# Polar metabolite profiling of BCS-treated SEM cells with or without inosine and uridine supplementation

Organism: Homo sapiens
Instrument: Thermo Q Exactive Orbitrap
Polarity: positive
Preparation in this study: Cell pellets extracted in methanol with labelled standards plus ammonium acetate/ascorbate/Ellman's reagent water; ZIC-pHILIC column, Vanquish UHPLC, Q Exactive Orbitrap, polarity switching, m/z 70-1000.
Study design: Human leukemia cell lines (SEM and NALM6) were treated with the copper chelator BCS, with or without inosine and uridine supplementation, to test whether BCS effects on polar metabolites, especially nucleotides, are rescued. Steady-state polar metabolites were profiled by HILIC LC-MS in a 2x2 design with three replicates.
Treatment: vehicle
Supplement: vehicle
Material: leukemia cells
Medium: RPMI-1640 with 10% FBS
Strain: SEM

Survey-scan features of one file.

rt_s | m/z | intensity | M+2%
503 | 87.055 | 4.1e6 | -
503 | 263.087 | 3.4e6 | -
503 | 104.070 | 3.1e6 | -
504 | 133.061 | 5.0e7 | 1
504 | 393.102 | 1.2e6 | -
505 | 184.006 | 2.0e6 | -
506 | 148.053 | 2.2e6 | -
508 | 184.073 | 7.8e8 | 1
508 | 508.110 | 1.4e6 | -
508 | 86.096 | 1.2e6 | -
509 | 185.071 | 2.7e6 | -
509 | 148.012 | 2.0e6 | -
509 | 252.107 | 1.0e6 | -
510 | 125.000 | 3.7e6 | -
510 | 184.080 | 3.7e6 | -
510 | 136.064 | 2.8e6 | -
510 | 98.984 | 1.7e6 | -
511 | 148.060 | 5.9e8 | 1
511 | 367.139 | 2.7e7 | 2
511 | 131.053 | 1.5e7 | -
511 | 206.055 | 5.0e6 | -
511 | 184.141 | 2.5e6 | -
511 | 149.058 | 2.5e6 | -
511 | 130.090 | 1.1e6 | -
512 | 84.044 | 4.1e7 | -
512 | 102.055 | 3.3e7 | -
512 | 154.074 | 1.1e7 | -
512 | 171.076 | 5.3e6 | -
512 | 184.062 | 2.1e6 | -
512 | 85.028 | 1.2e6 | -
513 | 148.068 | 3.3e6 | -
513 | 131.034 | 2.9e6 | -
516 | 216.063 | 3.2e6 | -
516 | 148.055 | 2.9e6 | -
516 | 130.046 | 1.2e6 | -
517 | 148.107 | 1.3e6 | -
518 | 76.039 | 1.8e6 | -
519 | 106.050 | 7.4e6 | -
519 | 688.134 | 3.5e6 | 12
519 | 427.099 | 1.4e6 | -
520 | 184.139 | 2.3e6 | -
520 | 184.004 | 1.5e6 | -
521 | 106.050 | 6.5e6 | -
522 | 505.069 | 8.4e7 | 8
522 | 508.073 | 1.9e7 | 9
522 | 134.045 | 4.5e6 | -
522 | 399.144 | 4.4e6 | -
522 | 110.057 | 2.1e6 | -
522 | 88.039 | 1.4e6 | -
525 | 176.103 | 3.9e6 | -
525 | 184.066 | 2.8e6 | -
525 | 306.075 | 2.4e6 | -
526 | 184.009 | 1.1e6 | -
527 | 263.087 | 5.2e6 | -
527 | 159.076 | 3.5e6 | -
527 | 173.021 | 2.1e6 | -
527 | 527.051 | 1.6e6 | -
528 | 162.076 | 2.8e6 | -
528 | 139.055 | 2.0e6 | -
529 | 134.045 | 5.8e6 | -
529 | 437.092 | 1.2e6 | -
533 | 419.081 | 2.4e6 | -
533 | 124.087 | 1.6e6 | -
534 | 102.055 | 5.2e6 | -
534 | 410.073 | 1.9e6 | -
534 | 250.092 | 1.6e6 | -
535 | 102.055 | 5.0e6 | -
535 | 459.074 | 1.1e6 | -
536 | 84.044 | 4.7e6 | -
537 | 262.050 | 6.0e6 | 4
537 | 130.159 | 2.1e6 | -
539 | 245.113 | 1.5e6 | -
539 | 269.099 | 1.1e6 | -
543 | 760.583 | 1.1e6 | -
544 | 428.036 | 4.4e6 | -
544 | 130.159 | 2.3e6 | -
545 | 608.089 | 6.7e6 | 6
545 | 184.065 | 2.2e6 | -
547 | 184.066 | 2.1e6 | -
548 | 204.087 | 4.0e6 | -
548 | 138.055 | 1.8e6 | -
549 | 185.077 | 1.5e7 | -
550 | 228.196 | 1.6e6 | -
551 | 184.082 | 1.6e6 | -
552 | 130.050 | 3.4e7 | -
552 | 166.071 | 2.5e7 | 1
556 | 130.159 | 2.5e6 | -
556 | 231.097 | 2.1e6 | -
556 | 191.066 | 1.1e6 | -
557 | 293.097 | 1.3e7 | -
557 | 360.113 | 2.6e6 | -
557 | 338.341 | 2.4e6 | -
557 | 224.076 | 1.6e6 | -
558 | 131.034 | 1.6e6 | -
559 | 174.040 | 4.4e6 | -
559 | 193.054 | 1.1e6 | -
560 | 210.061 | 1.6e7 | 1
560 | 233.027 | 9.4e6 | 2
560 | 294.101 | 1.5e6 | -
562 | 365.068 | 3.1e6 | 7
562 | 241.031 | 2.7e6 | 11
562 | 249.045 | 2.6e6 | -
562 | 248.076 | 1.7e6 | -
562 | 228.071 | 1.6e6 | -
564 | 148.060 | 5.7e7 | -
564 | 192.050 | 1.6e7 | -
564 | 165.087 | 1.6e7 | 2
564 | 147.076 | 1.5e7 | -
564 | 402.087 | 7.9e6 | -
564 | 278.086 | 4.3e6 | -
564 | 102.055 | 4.0e6 | -
564 | 384.076 | 3.5e6 | -
564 | 120.065 | 3.4e6 | -
564 | 321.092 | 3.1e6 | -
564 | 322.076 | 3.0e6 | -
564 | 296.097 | 2.8e6 | -
564 | 275.087 | 2.1e6 | -
564 | 407.042 | 2.1e6 | -
564 | 428.083 | 1.9e6 | -
564 | 366.065 | 1.7e6 | -
564 | 232.081 | 1.7e6 | -
564 | 340.087 | 1.7e6 | -
564 | 251.087 | 1.6e6 | -
564 | 289.054 | 1.4e6 | -
564 | 277.102 | 1.4e6 | -
564 | 260.076 | 1.4e6 | -
564 | 164.103 | 1.3e6 | -
564 | 239.066 | 1.3e6 | -
564 | 532.115 | 1.3e6 | -
564 | 385.061 | 1.2e6 | -
564 | 446.094 | 1.2e6 | -
564 | 295.113 | 1.2e6 | -
564 | 303.082 | 1.1e6 | -
564 | 304.066 | 1.1e6 | -
565 | 324.092 | 1.4e6 | -
566 | 365.082 | 1.6e6 | -
566 | 226.056 | 1.5e6 | -
566 | 319.076 | 1.2e6 | -
567 | 337.087 | 2.1e6 | -
568 | 231.011 | 6.7e6 | -
568 | 263.123 | 3.1e6 | -
568 | 363.053 | 1.2e6 | -
568 | 358.097 | 1.2e6 | -
571 | 118.086 | 6.1e6 | -
571 | 104.107 | 2.1e6 | -
571 | 184.066 | 1.3e6 | -
577 | 226.180 | 1.5e6 | -
580 | 230.066 | 2.0e6 | -
587 | 148.060 | 1.3e7 | -
587 | 165.087 | 4.9e6 | -
589 | 262.050 | 3.5e6 | -
589 | 203.053 | 1.7e6 | -
589 | 232.043 | 1.4e6 | -
595 | 347.058 | 1.9e6 | -
595 | 261.071 | 1.2e6 | -
600 | 342.103 | 2.8e6 | 4
601 | 305.050 | 1.2e6 | -
601 | 275.039 | 1.0e6 | -
602 | 136.062 | 1.1e6 | -
603 | 278.087 | 1.9e6 | -
604 | 231.011 | 7.4e6 | 1
606 | 584.088 | 1.8e6 | -
607 | 405.009 | 2.7e6 | -
610 | 226.056 | 9.6e6 | 2
611 | 136.062 | 3.4e6 | -
611 | 291.129 | 1.3e6 | -
613 | 737.993 | 3.6e6 | 22
614 | 508.003 | 2.3e7 | 3
614 | 529.971 | 5.3e6 | 16
616 | 570.998 | 2.4e6 | 15
619 | 212.095 | 1.1e7 | -
619 | 382.078 | 4.9e6 | -
619 | 381.082 | 1.3e6 | -
622 | 148.060 | 5.9e6 | -
622 | 278.086 | 1.9e6 | -
622 | 321.092 | 1.0e6 | -
623 | 134.045 | 5.9e6 | -
623 | 159.040 | 1.1e6 | -
624 | 177.051 | 6.1e6 | -
625 | 199.033 | 1.5e6 | -
630 | 360.113 | 1.1e6 | 27
632 | 277.103 | 2.7e6 | -
636 | 305.097 | 6.8e6 | -
636 | 327.079 | 2.4e6 | -
637 | 148.060 | 4.4e6 | -
637 | 242.642 | 2.1e6 | -
640 | 442.063 | 1.8e6 | -
660 | 247.056 | 1.4e6 | -
660 | 170.092 | 1.0e6 | -
666 | 262.050 | 2.9e6 | -
666 | 156.077 | 2.4e6 | -
672 | 410.073 | 1.8e6 | 3
672 | 203.150 | 1.1e6 | -
673 | 428.084 | 3.8e6 | 4
678 | 201.039 | 2.3e6 | -
686 | 484.976 | 3.4e6 | 4
686 | 502.002 | 2.3e6 | -
686 | 384.077 | 1.7e6 | 3
686 | 215.016 | 1.2e6 | -
687 | 506.944 | 1.3e6 | 16
